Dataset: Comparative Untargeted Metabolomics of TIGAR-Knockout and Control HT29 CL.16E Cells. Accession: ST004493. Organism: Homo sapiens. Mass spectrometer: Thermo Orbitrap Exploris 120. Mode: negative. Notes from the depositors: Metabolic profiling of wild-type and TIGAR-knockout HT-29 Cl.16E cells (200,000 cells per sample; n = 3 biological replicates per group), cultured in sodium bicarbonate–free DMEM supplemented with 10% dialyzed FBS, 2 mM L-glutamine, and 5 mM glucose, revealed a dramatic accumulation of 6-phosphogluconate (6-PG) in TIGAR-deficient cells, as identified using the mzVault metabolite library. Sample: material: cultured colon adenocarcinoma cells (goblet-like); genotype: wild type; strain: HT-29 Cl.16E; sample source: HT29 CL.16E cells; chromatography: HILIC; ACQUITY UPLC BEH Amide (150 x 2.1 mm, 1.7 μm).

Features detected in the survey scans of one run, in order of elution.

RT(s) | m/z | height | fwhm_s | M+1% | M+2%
206 | 514.3069 | 4.9e5 | 4 | 20 | 35
207 | 450.2623 | 1.7e6 | 4 | 25 | -
207 | 480.3094 | 1.1e6 | 2 | 23 | -
207 | 190.0543 | 9.1e5 | 2 | - | -
207 | 478.2937 | 2.8e6 | 2 | 25 | 3
207 | 305.0385 | 8.6e5 | 2 | - | -
207 | 176.0387 | 7.4e5 | 2 | - | -
208 | 273.1279 | 4.7e6 | 2 | 14 | 5
208 | 452.2780 | 1.1e6 | 2 | 26 | -
208 | 272.0711 | 6.4e5 | 2 | - | -
208 | 550.2786 | 5.6e5 | 2 | 31 | -
208 | 208.0649 | 3.3e6 | 2 | 9 | 5
208 | 558.3333 | 1.8e6 | 4 | - | -
208 | 560.3303 | 5.6e5 | 4 | 38 | -
209 | 556.3176 | 3.6e6 | 5 | 30 | 34
209 | 248.0347 | 1.5e6 | 2 | - | -
209 | 117.0194 | 1.4e6 | 10 | - | -
209 | 125.0356 | 5.9e6 | 1 | - | -
209 | 195.0333 | 3.7e6 | 1 | - | -
209 | 275.1038 | 3.7e6 | 1 | 14 | -
209 | 160.0074 | 1.7e6 | 3 | - | -
209 | 489.0759 | 1.4e6 | 2 | - | -
209 | 515.1023 | 8.8e5 | 1 | - | -
209 | 287.1436 | 6.7e5 | 1 | - | -
209 | 752.4369 | 6.0e5 | 2 | - | -
209 | 100.0404 | 4.8e5 | 1 | - | -
210 | 115.0037 | 5.9e6 | 2 | 7 | -
210 | 98.0247 | 5.9e6 | 2 | - | -
210 | 227.1037 | 4.8e6 | 1 | - | -
210 | 149.0357 | 4.8e6 | 2 | - | -
210 | 190.0370 | 4.1e6 | 1 | - | -
210 | 290.0276 | 4.1e6 | 1 | - | -
210 | 128.0353 | 3.7e6 | 12 | - | -
210 | 100.0040 | 3.7e6 | 1 | - | -
210 | 254.0241 | 3.7e6 | 2 | - | -
210 | 242.1034 | 3.7e6 | 2 | 15 | -
210 | 457.0965 | 3.4e6 | 1 | - | -
210 | 105.9968 | 3.1e6 | 1 | - | -
210 | 341.0322 | 2.9e6 | 1 | - | -
210 | 183.0775 | 2.8e6 | 2 | - | -
210 | 239.0343 | 2.8e6 | 1 | - | -
210 | 571.2890 | 2.8e6 | 2 | 22 | -
210 | 287.0456 | 2.7e6 | 1 | - | -
210 | 296.0889 | 2.3e6 | 2 | - | -
210 | 190.0721 | 2.2e6 | 1 | - | -
210 | 194.0459 | 1.9e6 | 1 | - | -
210 | 181.0619 | 1.7e6 | 2 | - | -
210 | 322.0271 | 1.6e6 | 2 | - | -
210 | 137.0721 | 1.6e6 | 2 | - | -
210 | 143.0462 | 1.5e6 | 1 | - | -
210 | 114.0197 | 1.5e6 | 2 | - | -
210 | 187.0611 | 1.5e6 | 2 | - | -
210 | 531.0974 | 1.5e6 | 1 | - | -
210 | 494.2522 | 1.5e6 | 2 | - | -
210 | 139.0513 | 1.4e6 | 2 | - | -
210 | 338.9957 | 1.4e6 | 2 | - | -
210 | 222.0520 | 1.4e6 | 1 | - | -
210 | 153.0670 | 1.3e6 | 2 | - | -
210 | 85.0295 | 1.3e6 | 9 | - | -
210 | 259.0759 | 1.3e6 | 1 | - | -
210 | 155.0462 | 1.3e6 | 2 | - | -
210 | 240.0990 | 1.2e6 | 1 | - | -
210 | 130.0146 | 1.2e6 | 2 | - | -
210 | 171.0411 | 1.2e6 | 2 | - | -
210 | 167.8367 | 1.2e6 | 1 | - | -
210 | 292.0165 | 1.2e6 | 1 | - | -
210 | 251.0342 | 1.2e6 | 2 | - | -
210 | 290.0452 | 1.2e6 | 1 | - | -
210 | 331.0606 | 1.1e6 | 1 | - | -
210 | 97.0407 | 1.1e6 | 1 | - | -
210 | 189.0339 | 1.1e6 | 1 | - | -
210 | 166.0622 | 1.0e6 | 1 | - | -
210 | 333.0764 | 1.0e6 | 2 | - | -
210 | 155.0826 | 1.0e6 | 2 | - | -
210 | 127.0513 | 9.9e5 | 2 | - | -
210 | 293.0273 | 9.3e5 | 1 | - | -
210 | 486.0759 | 9.2e5 | 1 | - | -
210 | 170.0459 | 9.1e5 | 2 | - | -
210 | 229.0024 | 8.9e5 | 2 | - | -
210 | 186.0772 | 8.8e5 | 2 | - | -
210 | 595.2886 | 8.6e5 | 2 | - | -
210 | 215.1038 | 8.6e5 | 2 | - | -
210 | 400.1973 | 8.5e5 | 2 | - | -
210 | 165.0670 | 8.2e5 | 1 | - | -
210 | 294.0403 | 7.6e5 | 2 | - | -
210 | 231.1350 | 7.4e5 | 1 | - | -
210 | 348.1326 | 7.4e5 | 1 | - | -
210 | 269.0700 | 7.1e5 | 2 | - | -
210 | 446.0804 | 7.1e5 | 1 | - | -
210 | 178.0622 | 6.9e5 | 1 | - | -
210 | 152.0353 | 6.4e5 | 2 | - | -
210 | 198.1136 | 6.2e5 | 2 | - | -
210 | 162.0673 | 6.1e5 | 1 | - | -
210 | 559.3366 | 6.0e5 | 3 | - | -
210 | 726.4115 | 4.9e5 | 2 | - | -
210 | 145.0619 | 4.9e5 | 4 | - | -
210 | 643.2887 | 4.9e5 | 2 | - | -
210 | 110.9757 | 6.1e6 | 1 | - | -
210 | 599.3209 | 5.8e6 | 2 | 31 | -
210 | 213.0517 | 5.8e6 | 2 | - | -
